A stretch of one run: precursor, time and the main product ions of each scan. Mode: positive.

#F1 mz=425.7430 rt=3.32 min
**++++ (over 50%)** 417.2360	166.0933	395.2244	425.7460	231.2068	354.2418	88.0484	417.7423	232.1367	406.1233	424.2197	169.2164	258.1133	272.9909	420.0083
**+++ (15 to 50%)** 364.1272	313.1943	378.9720

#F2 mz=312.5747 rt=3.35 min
**++++ (over 50%)** 211.0759	275.2017	283.0784	235.1787	265.0203	206.0265	262.7477	259.0062	278.2076
**+++ (15 to 50%)** 107.0485	297.1754	183.0549	221.0445	272.2746	202.8566	253.9324	303.2545	230.0130

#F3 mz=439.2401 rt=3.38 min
**++++ (over 50%)** 233.0791	217.1004	188.1121	380.1312	335.7865	261.8966	422.2462	255.1484	232.1306
**+++ (15 to 50%)** 316.8678	379.2161	231.0948	345.0134	383.1676	402.2303	133.0829	249.1129	255.2342

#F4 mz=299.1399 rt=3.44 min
**++++ (over 50%)** 257.2487	299.1411
**+++ (15 to 50%)** 201.1906	275.2677	112.1245	203.0040	225.0032	207.0418	258.2507	264.2013	233.1505	263.1736	297.1376	260.0256	281.1663	297.1651	148.1185	171.0667

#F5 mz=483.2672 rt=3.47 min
**++++ (over 50%)** 483.2724
**+++ (15 to 50%)** 481.3297	190.0469	480.7928	450.8036	447.2697	481.2019	276.1599	481.2598	283.9965	323.2193	437.2421	163.0731	328.2008	453.5078	455.1197	388.8646	421.2164

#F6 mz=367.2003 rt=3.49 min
**++++ (over 50%)** 365.1866	365.1326	251.1351
**+++ (15 to 50%)** 133.0118	188.9921	125.1089	304.0556	309.1791	293.1682	293.1376	301.0993	295.0966	249.1412	251.1270	330.0784	165.0690	238.8645	283.8960

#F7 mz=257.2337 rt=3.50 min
**++++ (over 50%)** 249.1632	97.1084	226.0822	197.0597	125.1356	99.0417	123.1246	227.1097	255.1039	221.0386	215.2045
**+++ (15 to 50%)** 213.1163

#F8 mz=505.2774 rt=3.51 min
**++++ (over 50%)** 505.2828	232.1348
**+++ (15 to 50%)** 415.2621	411.9433	302.8838	423.1219	443.1211	502.9929	320.1711	212.1500	449.7649	472.9529	265.1759	277.1596	365.1419	458.1476	304.1701	249.0219

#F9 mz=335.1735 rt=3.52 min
**++++ (over 50%)** 229.0633	244.9918	223.0135	333.2092	222.2296	277.1066	231.0162	333.1660	290.9168	303.1332	217.0213	226.0881	281.0896	183.1019
**+++ (15 to 50%)** 332.1280	173.1297	173.7902	333.1189

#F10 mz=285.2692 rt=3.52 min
**++++ (over 50%)** 155.2033	171.0308	265.2455	193.9903	131.0065	157.1257	201.1708	244.9933	160.1360	248.2405	244.0629	283.1170	231.0404	247.1286	199.0061	260.9957	112.9986	219.9482

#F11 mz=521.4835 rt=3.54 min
**++++ (over 50%)** 498.4899	348.2036	477.0734
**+++ (15 to 50%)** 263.7906	284.1039	468.8675	267.8725	100.9901	135.1201	359.1430	516.3228	458.5439	250.1537	519.1575	431.2744	251.8942	343.1050	310.1132

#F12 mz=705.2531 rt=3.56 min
**++++ (over 50%)** 343.0987
**+++ (15 to 50%)** 421.0816	169.0896	142.1752	657.2083	137.0610	140.0453	199.0622	383.1560	301.1131	543.2086	151.0392	361.1089	492.2098	221.1171	323.1513	678.0126	453.1942

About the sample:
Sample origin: Homo sapiens
MS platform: maXis
Study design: Skin swabs from many body sites of two healthy volunteers were analysed by LC-MS/MS to map the molecular composition of the skin surface in 3D. Beauty products used by the subjects and blanks are also included.
Sample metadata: material: skin swab; extract: ethanol-water (1:1); clinical group: healthy; method: electrospray ionization (positive), C18 reverse phase, maXis Impact
Title: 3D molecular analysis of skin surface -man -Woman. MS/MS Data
